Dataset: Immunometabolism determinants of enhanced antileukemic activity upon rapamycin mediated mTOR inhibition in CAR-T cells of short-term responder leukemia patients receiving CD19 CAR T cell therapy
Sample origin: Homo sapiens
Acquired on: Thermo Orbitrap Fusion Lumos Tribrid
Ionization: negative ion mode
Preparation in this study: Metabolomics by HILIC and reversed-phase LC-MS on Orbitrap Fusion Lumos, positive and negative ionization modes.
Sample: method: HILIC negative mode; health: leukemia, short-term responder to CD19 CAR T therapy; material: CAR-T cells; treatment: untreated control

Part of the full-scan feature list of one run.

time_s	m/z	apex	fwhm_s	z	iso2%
117	269.1313	7.4e4	7	-	-
117	97.0408	5.2e4	13	-	-
117	700.5298	4.7e4	58	-	-
117	228.0641	4.4e4	4	-	-
117	287.2231	4.3e4	14	-	-
118	143.0714	3.3e5	29	-	-
118	241.0726	6.6e4	6	-	-
118	361.0568	5.3e4	6	-	-
118	751.5487	4.6e4	5	-	-
118	126.0560	4.2e4	65	-	-
119	264.9508	5.1e4	67	-	-
119	135.0451	1.8e5	14	-	-
119	114.0656	1.4e5	8	-	-
119	131.0727	1.4e5	5	-	-
119	214.0793	1.2e5	8	-	-
119	288.0293	5.2e4	17	-	-
120	745.5602	5.4e4	55	-	-
120	198.1136	5.3e4	20	-	-
120	87.0830	4.7e4	6	-	-
120	228.1605	3.8e5	8	1	-
120	115.0260	6.1e4	81	-	-
120	114.9206	5.2e4	15	-	-
120	202.9576	4.7e4	22	-	-
121	287.9697	8.5e4	12	-	-
121	90.0278	4.1e4	56	-	-
122	243.1602	1.1e5	26	-	-
122	278.1762	4.5e4	25	-	-
122	716.5249	5.9e4	44	-	-
123	163.0612	1.3e5	13	-	-
123	271.9630	1.1e5	80	-	-
123	263.0231	7.8e4	12	-	-
123	71.9998	5.9e4	338	-	-
123	161.0455	4.4e4	6	-	-
123	293.1953	4.1e4	46	-	-
124	333.1112	3.1e5	11	-	-
124	116.9340	8.5e4	8	-	-
124	447.1347	1.2e5	48	-	-
124	335.1083	1.1e5	11	-	-
124	289.1656	4.3e4	6	-	-
127	334.1146	5.7e4	12	-	-
127	217.0539	5.1e4	12	-	-
127	135.0759	4.7e4	11	-	-
128	142.0203	1.2e5	196	-	-
128	116.9724	9.3e4	50	-	-
129	166.0509	2.1e5	11	-	-
129	133.9917	1.5e5	13	-	-
129	159.1027	1.3e5	19	-	-
129	130.9573	5.6e4	69	-	-
130	116.9331	1.1e5	13	-	-
130	114.9206	5.0e4	5	-	-
130	238.9129	4.1e4	31	-	-
131	758.5802	1.7e5	5	1	-
131	229.1445	1.1e5	30	-	-
132	698.5588	1.2e5	5	1	-
132	734.5359	6.1e4	5	-	-
133	232.9247	1.7e5	73	-	-
133	323.9612	9.4e4	84	-	-
133	114.9203	5.0e4	5	-	-
134	214.1449	2.0e5	8	-	-
134	112.9892	1.6e5	36	-	-
134	116.9321	1.3e5	7	-	-
134	158.9466	9.5e4	14	-	-
134	173.0042	7.2e4	73	-	-
134	162.9824	4.2e4	6	-	-
134	182.9974	4.7e4	8	-	-
135	112.9902	1.3e5	57	-	-
135	112.9931	5.8e4	17	-	-
135	125.0357	5.7e4	15	-	-
135	111.0452	4.5e4	93	-	-
136	112.9991	1.2e5	29	-	-
136	288.0095	1.1e5	12	-	-
136	287.9697	7.0e4	12	-	-
137	217.1081	4.8e4	77	-	-
138	172.0979	4.4e4	85	-	-
138	76.9700	1.2e5	215	-	-
138	275.1499	4.7e4	21	-	-
138	462.1357	4.3e4	25	-	-
139	256.9611	9.5e4	71	-	-
139	92.9281	5.2e4	35	-	-
139	268.1303	5.1e4	53	-	-
139	112.9807	8.0e4	5	-	-
140	263.9399	4.3e5	199	-	-
140	112.9826	2.6e5	5	-	-
140	114.9493	1.7e5	203	-	-
140	136.9913	1.6e5	34	-	-
140	196.9944	1.6e5	196	-	-
140	369.9974	9.3e4	65	-	-
140	305.9868	5.3e4	83	-	-
140	285.8880	1.4e5	164	1	-
140	116.9235	7.1e4	5	-	-
142	285.2073	7.8e4	214	-	-
142	114.9206	4.9e4	9	-	-
142	97.0408	4.1e4	6	-	-
143	116.9331	1.1e5	13	-	-
143	133.0143	6.5e4	156	-	-
144	152.9864	4.6e4	12	-	-
145	116.9326	1.2e5	18	-	-
145	246.9843	5.5e4	55	-	-
145	114.9205	5.2e4	7	-	-
145	241.0721	4.3e4	6	-	-
146	419.2572	1.9e5	8	1	-
146	158.9462	7.8e4	14	-	-
146	97.0295	4.6e4	25	-	-
146	116.9245	9.2e4	4	-	-
148	221.0307	7.1e4	79	-	-
148	257.1759	6.7e4	37	-	-
148	248.0801	1.7e5	87	2	-
148	160.9433	1.3e5	200	-	-
148	264.9402	7.1e4	92	-	-
149	185.0455	6.2e4	240	-	-
149	232.9792	4.1e4	12	-	-
149	97.0408	4.9e4	14	-	-
149	98.9756	4.6e4	12	-	-
150	379.2522	1.1e5	78	-	-
150	222.0772	4.6e4	52	-	-
150	142.9441	4.1e4	31	-	-
150	116.9335	1.4e5	11	-	-
150	287.9697	8.0e4	20	-	-
150	288.0293	4.6e4	12	-	-
151	375.1791	1.0e5	80	-	-
151	325.1664	5.3e4	141	-	-
152	131.0350	1.0e5	46	-	-
153	156.9447	5.0e5	216	-	-
153	788.5237	7.7e4	21	-	-
153	243.1602	1.4e5	36	-	-
154	287.9794	3.2e5	49	-	-
154	391.2257	1.2e5	8	-	-
154	116.9247	6.1e4	8	-	-
154	165.0557	5.7e4	89	-	-
155	112.9810	8.7e4	13	-	-
155	158.9313	6.4e4	25	-	-
155	114.9206	4.6e4	6	-	-
156	114.9206	4.8e4	3	-	-
156	200.1292	4.8e4	9	-	-
157	158.0612	5.9e4	23	-	-
157	255.1237	5.3e4	73	-	-
157	202.9576	5.1e4	121	-	-
157	145.0870	1.1e5	28	-	-
157	120.0383	6.8e4	385	-	-
157	762.5074	4.7e4	19	-	-
158	159.9425	1.7e5	207	-	-
158	790.5399	5.3e4	27	-	-
158	166.0986	4.4e4	18	-	-
159	117.0193	2.0e5	91	-	-
159	227.1290	1.1e5	26	-	-
159	786.5088	9.6e4	14	-	-
159	138.0561	4.3e4	15	-	-
159	381.3740	4.2e4	61	-	-
159	159.0299	5.9e4	38	-	-
159	789.5117	4.8e4	27	-	-
159	225.1133	4.3e4	9	-	-
160	118.9328	9.4e4	182	-	-
160	100.9260	7.5e4	178	-	-
160	283.9632	5.5e4	76	-	-
160	341.1793	4.1e4	25	-	-
160	147.0299	2.9e5	24	-	-
160	102.0277	2.0e5	16	-	-
160	168.9994	6.8e4	13	-	-
161	356.1036	9.7e4	10	-	-
161	269.1395	4.4e4	24	-	-
161	197.0820	4.4e4	16	-	-
161	114.9205	6.9e4	4	-	-
161	296.0824	5.8e4	8	-	-
162	327.1910	4.2e4	9	-	-
163	135.0601	1.3e5	13	-	-
163	349.1061	1.3e5	10	-	-
163	738.5093	8.5e4	26	-	-
163	169.0700	7.1e4	14	-	-
163	211.0589	6.6e4	17	-	-
163	317.1607	5.1e4	194	-	-
163	149.0608	3.4e5	10	1	-
163	150.0561	1.5e5	16	-	-
163	183.0062	9.6e4	21	-	-
163	163.9415	8.2e4	28	-	-
164	288.9885	1.3e5	6	-	-
164	225.1497	4.4e4	42	-	-
164	207.0510	4.0e5	22	1	-
164	313.1294	2.7e5	10	1	-
164	144.0455	1.1e5	38	-	-
164	764.5246	1.1e5	35	-	-
164	247.8429	9.3e4	22	-	-
164	712.4936	6.4e4	28	-	-
164	373.1504	4.7e4	5	-	-
164	739.5125	4.3e4	12	-	-
165	137.0276	4.8e4	45	-	-
165	116.9247	5.3e4	5	-	-
165	114.9204	5.3e4	3	-	-
165	88.0127	4.6e4	67	-	-
166	134.8653	3.7e5	30	-	-
166	105.9549	9.0e4	37	-	-
166	245.8450	8.0e4	29	-	-
166	158.9469	7.4e4	23	-	-
166	298.0149	6.1e4	17	-	-
166	146.0459	6.1e4	50	-	-
167	241.0833	5.3e4	10	-	-
167	114.9205	5.9e4	5	-	-
167	266.1609	5.8e4	14	-	-
168	214.8327	8.7e4	24	-	-
169	180.9568	2.9e5	43	-	-
169	212.8347	8.3e4	25	-	-
